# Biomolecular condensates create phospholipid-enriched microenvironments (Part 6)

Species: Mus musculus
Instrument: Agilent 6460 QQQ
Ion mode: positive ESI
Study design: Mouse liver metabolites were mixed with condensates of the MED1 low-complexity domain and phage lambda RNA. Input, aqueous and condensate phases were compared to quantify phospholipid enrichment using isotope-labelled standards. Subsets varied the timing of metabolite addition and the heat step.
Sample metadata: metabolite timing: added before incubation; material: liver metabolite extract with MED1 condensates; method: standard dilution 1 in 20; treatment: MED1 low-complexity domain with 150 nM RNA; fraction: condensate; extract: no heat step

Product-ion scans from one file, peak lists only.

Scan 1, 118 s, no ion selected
184.100,1.000

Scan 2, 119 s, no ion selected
627.500,1.000

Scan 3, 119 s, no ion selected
605.600,1.000

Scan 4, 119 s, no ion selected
184.100,1.000

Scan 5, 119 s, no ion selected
627.500,1.000

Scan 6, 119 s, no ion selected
605.600,1.000

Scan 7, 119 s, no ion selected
184.100,1.000

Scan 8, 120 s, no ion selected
627.500,1.000

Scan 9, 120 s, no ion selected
605.600,1.000

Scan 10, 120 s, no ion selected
184.100,1.000

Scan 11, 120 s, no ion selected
627.500,1.000

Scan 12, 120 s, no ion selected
605.600,1.000
